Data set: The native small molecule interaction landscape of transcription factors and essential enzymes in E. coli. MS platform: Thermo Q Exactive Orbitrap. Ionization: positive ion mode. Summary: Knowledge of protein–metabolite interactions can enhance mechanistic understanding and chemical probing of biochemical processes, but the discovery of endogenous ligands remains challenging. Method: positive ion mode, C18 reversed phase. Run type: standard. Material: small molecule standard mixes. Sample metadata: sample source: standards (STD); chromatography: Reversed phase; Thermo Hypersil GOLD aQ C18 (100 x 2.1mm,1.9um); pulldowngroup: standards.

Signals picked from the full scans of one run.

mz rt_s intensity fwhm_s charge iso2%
404.151 271 8.5e5 5 1 -
272.201 271 8.2e5 4 - -
354.285 271 7.9e5 5 1 -
176.015 271 7.4e5 5 - -
360.125 271 7.3e5 5 1 -
374.163 271 6.4e5 5 1 -
154.507 271 6.4e5 4 - -
635.405 271 6.1e5 4 - -
372.125 271 5.7e5 4 - -
392.174 271 5.7e5 5 1 -
402.158 271 5.3e5 5 1 -
673.351 271 5.1e5 4 - -
518.055 271 4.8e5 6 1 -
330.173 271 4.6e5 4 1 -
450.139 271 4.4e5 5 1 -
406.190 271 4.4e5 4 - -
392.200 271 4.3e5 4 1 -
346.146 271 4.1e5 5 1 -
403.143 271 3.9e5 5 - -
427.117 272 7.1e5 7 1 -
686.350 273 7.6e5 5 1 -
318.300 273 5.5e5 18 - -
315.232 274 1.7e8 5 1 2
337.213 274 1.5e7 5 1 2
433.167 274 6.1e6 5 1 6
297.221 274 4.1e6 5 1 3
447.182 274 3.1e6 5 1 8
415.156 274 2.7e6 5 1 5
651.438 274 2.1e6 4 1 11
629.456 274 1.2e6 4 1 -
157.593 274 1.1e6 5 - -
417.194 274 6.8e5 5 1 -
279.210 274 6.2e5 6 1 -
255.210 274 5.4e5 5 1 -
729.381 274 5.3e5 4 1 -
355.224 274 4.4e5 4 - -
235.169 275 2.4e6 5 1 -
195.174 275 9.9e5 6 1 -
249.185 278 8.8e5 5 1 -
301.141 279 1.2e6 5 1 -
167.034 279 4.3e5 5 - -
379.084 280 5.8e5 5 1 -
274.274 281 2.4e7 8 1 1
318.281 281 4.5e5 7 1 -
521.230 282 1.7e7 5 1 31
503.219 282 1.3e7 5 1 30
543.212 282 6.3e6 5 1 30
411.216 282 5.6e6 5 1 3
485.253 282 2.9e6 5 1 6
393.206 282 2.5e6 5 1 4
319.169 282 2.3e6 5 1 -
429.182 282 1.8e6 4 1 28
290.269 282 1.7e6 7 1 19
279.174 282 9.9e5 5 1 30
301.158 282 8.6e5 5 1 -
566.287 282 8.4e5 5 1 31
337.179 282 8.4e5 5 1 -
337.135 282 5.2e5 5 1 29
291.174 282 5.0e5 4 1 -
447.194 282 4.6e5 4 1 35
355.146 282 4.2e5 5 - -
373.156 282 3.9e5 4 - -
301.216 283 8.2e5 5 1 -
317.211 283 3.9e5 6 - -
337.070 284 1.4e7 8 1 3
359.052 284 2.3e6 8 1 3
423.016 284 8.5e5 9 1 -
163.039 284 8.2e5 12 1 -
247.205 284 4.0e5 9 1 -
409.000 284 4.0e5 8 1 -
230.248 285 6.6e7 8 1 1
212.237 285 1.2e6 8 1 -
317.247 285 9.0e5 4 1 -
274.255 286 7.6e5 6 1 -
301.141 291 3.1e6 6 1 1
279.159 291 2.6e6 6 1 -
205.086 291 1.6e6 5 1 -
379.084 291 1.2e6 6 1 5
288.290 291 7.8e5 19 1 -
315.196 291 5.6e5 5 1 -
301.216 292 8.9e5 5 1 -
186.222 294 6.8e5 10 1 -
309.204 309 9.7e5 7 1 -
199.170 309 6.0e5 5 1 -
319.227 314 1.1e6 5 1 -
301.217 315 4.5e5 8 1 -
228.233 319 6.0e5 10 1 -
592.542 323 5.4e5 5 1 -
302.306 326 8.3e5 12 1 -
223.064 327 6.4e5 8 - -
237.079 327 4.4e5 8 - -
407.279 329 1.0e6 6 1 -
429.262 329 7.5e5 15 1 -
427.246 329 7.1e5 5 1 -
405.264 329 3.9e5 5 1 -
468.390 337 6.9e5 9 1 -
512.416 337 6.2e5 10 1 5
339.272 337 5.9e5 101 - -
556.442 337 4.2e5 12 1 -
389.269 340 1.0e6 12 1 -
475.297 340 4.3e5 14 1 -
427.246 344 6.2e5 6 - -
637.306 348 3.1e6 5 1 8
654.332 348 7.0e5 5 1 -
659.288 348 4.3e5 5 1 -
321.261 351 6.3e5 67 1 -
614.484 352 4.8e5 9 1 9
482.405 353 1.3e6 9 1 5
526.432 353 1.0e6 9 1 6
570.458 353 6.9e5 9 1 7
438.379 354 8.7e5 9 1 6
297.083 358 8.0e5 6 - -
256.264 359 3.4e6 6 1 -
299.062 359 9.2e5 6 - -
303.232 367 1.2e6 5 1 -
226.951 367 9.4e5 4 - -
313.274 368 1.3e7 6 1 2
353.266 368 1.3e7 6 1 2
331.284 368 5.6e6 6 1 2
301.217 368 1.9e6 6 1 -
431.209 368 1.7e6 6 1 11
300.208 368 1.6e6 6 - -
239.237 368 1.2e6 6 1 -
379.262 368 4.1e5 8 1 -
584.473 368 4.0e5 11 1 -
271.263 368 4.0e5 7 1 -
341.287 369 1.4e6 102 - -
323.277 369 1.2e6 92 1 -
496.421 369 8.1e5 10 1 6
540.447 369 6.0e5 11 1 -
282.279 370 1.9e6 11 1 -
452.394 370 6.4e5 10 - -
355.303 381 7.5e5 81 - -
371.101 385 1.2e6 6 1 17
338.342 385 1.0e6 7 1 -
355.070 385 7.3e5 6 1 16
315.232 386 4.3e5 6 1 -
327.289 386 4.0e5 61 1 -
381.318 388 4.6e5 45 1 -
329.177 389 2.1e6 6 1 -
311.167 389 1.8e6 6 1 11
343.193 389 1.2e6 6 1 -
365.285 389 9.2e5 60 1 -
325.292 390 1.3e7 64 - -
271.263 390 7.1e5 6 1 -
379.300 390 6.3e5 49 - -
284.295 391 3.8e6 6 1 2
326.295 393 2.8e6 64 - -
557.209 394 8.0e5 5 1 -
477.391 394 4.7e5 12 1 -
310.310 396 6.6e5 9 - -
381.297 398 2.2e7 7 1 3
341.305 398 1.9e7 6 1 -
359.315 398 9.2e6 6 1 3
459.240 398 1.8e6 7 1 13
267.268 398 1.4e6 7 1 -
376.342 398 7.9e5 6 1 -
285.278 398 6.5e5 6 1 -
299.294 398 6.0e5 7 1 -
407.293 398 5.2e5 7 1 -
712.644 398 4.0e5 6 1 -
491.209 402 7.9e5 5 1 14
167.034 402 7.7e5 5 - -
436.342 402 5.9e5 5 1 -
226.951 402 5.1e5 6 - -
391.284 403 1.9e7 5 1 4
413.266 403 1.1e7 5 1 4
279.159 403 2.5e6 6 1 -
371.315 405 8.6e5 6 1 -
459.302 409 1.1e6 6 1 -
489.313 409 7.8e5 6 1 -
688.499 409 5.4e5 6 1 -
693.455 409 5.0e5 5 1 -
369.318 411 7.5e5 54 1 -
585.240 417 3.1e6 6 1 4
590.196 417 6.4e5 6 1 -
339.198 418 1.2e6 6 1 19
357.208 418 9.9e5 7 1 -
371.224 418 6.7e5 7 1 -
519.438 418 5.1e5 12 1 -
312.326 419 6.0e5 7 1 -
338.342 421 3.0e6 6 1 3
492.193 423 6.0e5 10 1 26
385.331 424 7.1e5 90 1 -
359.333 424 6.3e5 46 1 12
367.300 424 5.5e5 64 - -
494.319 427 7.3e6 5 1 5
477.293 427 6.4e6 5 1 5
499.274 427 2.2e6 5 1 6
421.230 427 1.9e6 6 1 5
365.167 427 9.8e5 5 1 -
383.334 427 7.4e5 67 - -
253.042 427 4.2e5 5 - -
581.568 429 4.2e5 6 1 -
587.309 435 7.1e5 7 1 -
636.460 436 1.1e6 123 - -
679.448 437 4.6e5 5 1 -
613.271 439 7.5e6 5 1 4
618.227 439 1.8e6 5 1 -
561.485 439 5.1e5 11 1 -
